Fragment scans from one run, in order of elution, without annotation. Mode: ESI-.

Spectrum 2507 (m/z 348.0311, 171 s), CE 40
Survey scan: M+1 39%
66.9660		294
139.0010		325
215.2522		999
251.9984		550
300.9921		615
303.9963		473
304.0477		444

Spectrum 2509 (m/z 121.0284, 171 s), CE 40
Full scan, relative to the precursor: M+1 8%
59.1106		57
59.7503		52
62.3904		81
96.3149		62
121.0284		999

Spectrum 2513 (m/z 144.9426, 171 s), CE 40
55.5645		810
59.3068		825
62.3757		918
63.9092		825
65.9951		939
95.5184		999
98.1247		894
122.1904		923
138.5126		945

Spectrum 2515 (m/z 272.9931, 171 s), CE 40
55.0586		261
115.0034		307
115.8789		239
117.0196		776
133.0141		544
154.9796		264
172.9782		999
227.0698		628
272.9959		430

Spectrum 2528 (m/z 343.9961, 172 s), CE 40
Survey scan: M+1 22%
126.0755		436
127.1050		443
150.0428		437
164.0338		495
232.0233		629
248.0258		456
250.0250		483
300.9777		999
343.9940		679

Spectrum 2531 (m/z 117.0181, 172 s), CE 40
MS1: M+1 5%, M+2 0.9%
52.4956		644
62.3684		999
66.6353		644
73.0288		903

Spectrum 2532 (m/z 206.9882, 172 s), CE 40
71.0129		12
73.0283		38
75.0019		77
92.9951		17
101.0239		11
118.9918		306
122.8939		14
138.9745		14
139.0002		999
161.0446		93
162.9248		130
162.9592		11
162.9838		484
162.9997		98
177.0205		13
206.9910		178

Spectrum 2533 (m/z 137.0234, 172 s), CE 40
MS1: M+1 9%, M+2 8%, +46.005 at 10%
62.4095		999
66.6195		680
69.8394		836

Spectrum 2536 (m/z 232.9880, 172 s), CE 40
64.0653		96
96.9693		277
145.0080		746
164.9275		143
164.9592		95
188.9456		89
188.9980		909
214.9164		374
214.9783		116
220.0845		180
220.1093		229
232.9874		999

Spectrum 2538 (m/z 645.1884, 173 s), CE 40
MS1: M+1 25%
100.1394		217
220.0856		999
301.0016		353
551.6011		244
645.1892		332

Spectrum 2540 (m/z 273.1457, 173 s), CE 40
115.0035		347
117.0188		779
120.0694		422
133.0143		622
172.9787		999
227.0699		743

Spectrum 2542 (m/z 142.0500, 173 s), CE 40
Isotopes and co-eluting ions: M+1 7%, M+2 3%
54.1428		925
54.4295		848
65.6796		999
68.7358		928

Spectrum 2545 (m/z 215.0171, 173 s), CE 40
61.9875		334
66.9676		252
71.0131		542
75.0081		312
87.0081		303
114.0644		265
117.0196		809
126.9127		749
132.9182		404
135.0457		999
142.9077		282
147.0310		944
147.0668		609
169.0516		293
170.9029		653
170.9346		333
170.9597		444
215.0178		341

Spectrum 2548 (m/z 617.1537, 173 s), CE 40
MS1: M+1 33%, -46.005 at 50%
110.1204		108
142.8509		101
178.8178		117
181.0020		101
214.7996		999
214.8257		320
244.1663		126
258.8328		93
300.9671		111
301.0016		355
336.8675		106
615.1917		107

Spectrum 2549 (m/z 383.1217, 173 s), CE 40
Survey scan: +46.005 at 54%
134.0470		199
180.0678		227
184.7798		108
202.0508		109
215.9298		999
220.2431		100
300.9935		278
346.2266		98
383.1220		177

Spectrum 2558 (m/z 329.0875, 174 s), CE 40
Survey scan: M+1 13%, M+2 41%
59.0131		543
61.9874		880
153.0888		594
198.9387		899
300.9973		999

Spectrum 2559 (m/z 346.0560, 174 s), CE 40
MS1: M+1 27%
72.9422		189
78.9580		999
96.9688		185
246.2240		167
300.9913		556
326.7734		209
346.0609		607

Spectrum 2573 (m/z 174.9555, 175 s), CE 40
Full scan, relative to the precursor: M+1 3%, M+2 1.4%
73.0284		15
117.0182		67
118.9651		313
146.9602		999
146.9887		12
157.0131		13
160.9760		18
174.9554		144

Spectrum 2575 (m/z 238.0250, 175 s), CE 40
85.8916		127
119.0498		252
121.0538		102
122.0613		196
138.0546		523
150.0558		209
163.0402		254
166.0882		137
180.0662		999
194.0810		712
219.7796		590
238.0273		633

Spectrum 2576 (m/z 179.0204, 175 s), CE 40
59.0127		72
71.0127		46
78.9583		17
87.0083		38
89.0240		44
90.9969		407
92.9948		59
108.0212		18
110.9851		13
122.9591		26
134.9869		999
135.0458		14
136.0159		42
150.9530		90
151.0033		13
161.0467		32
164.0124		23
179.0198		144

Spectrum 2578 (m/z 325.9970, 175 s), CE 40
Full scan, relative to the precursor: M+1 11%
97.8623		368
189.9975		999
251.9986		930
279.9936		912
298.0043		827
300.9900		602

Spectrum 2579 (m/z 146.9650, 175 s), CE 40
62.4075		999
62.5625		441
83.3118		474
104.8667		471

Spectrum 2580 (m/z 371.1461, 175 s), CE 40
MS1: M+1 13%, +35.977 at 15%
64.9842		238
130.9215		328
150.0569		999
300.9876		979
347.6827		266
353.1381		494
367.1506		271
371.1502		543

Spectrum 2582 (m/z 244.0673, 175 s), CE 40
58.0167		318
110.0478		461
130.0871		461
174.9573		392
216.0755		999
244.0685		741

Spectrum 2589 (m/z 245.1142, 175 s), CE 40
112.8986		186
142.9783		515
152.9972		247
219.8862		999
227.0013		214
245.1146		383

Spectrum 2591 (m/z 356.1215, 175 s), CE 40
72.9266		189
89.0239		513
109.8775		159
217.1202		999
217.1455		460
290.0577		191
300.9960		310

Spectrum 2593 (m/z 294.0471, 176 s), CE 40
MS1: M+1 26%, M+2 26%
84.0974		344
122.2255		372
136.7465		398
216.1749		611
221.5626		714
221.5855		999
294.0493		560

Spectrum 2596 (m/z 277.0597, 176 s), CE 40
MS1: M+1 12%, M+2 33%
50.9846		162
101.0081		195
187.0243		261
219.6378		999

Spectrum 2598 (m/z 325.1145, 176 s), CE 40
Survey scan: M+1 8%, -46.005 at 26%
58.9907		317
124.0066		450
159.0445		357
181.0724		886
300.9781		819
325.1145		999

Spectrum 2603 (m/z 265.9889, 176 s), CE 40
130.0872		77
133.0158		82
134.0463		999
150.0414		316
219.8474		101
219.9851		110
237.9961		96

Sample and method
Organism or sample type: Triticum aestivum
Acquired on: Thermo Q Exactive HF-X Orbitrap
Preparation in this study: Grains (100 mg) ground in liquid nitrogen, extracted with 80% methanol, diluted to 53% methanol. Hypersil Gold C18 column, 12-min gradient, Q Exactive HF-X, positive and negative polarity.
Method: negative polarity, C18
Extract: 80% methanol
Material: grain
Strain: Zhoumai 22
This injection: chromatography: Reversed phase; Thermo Hypersil GOLD C18 (100 x 2.1mm, 1.9um)
Data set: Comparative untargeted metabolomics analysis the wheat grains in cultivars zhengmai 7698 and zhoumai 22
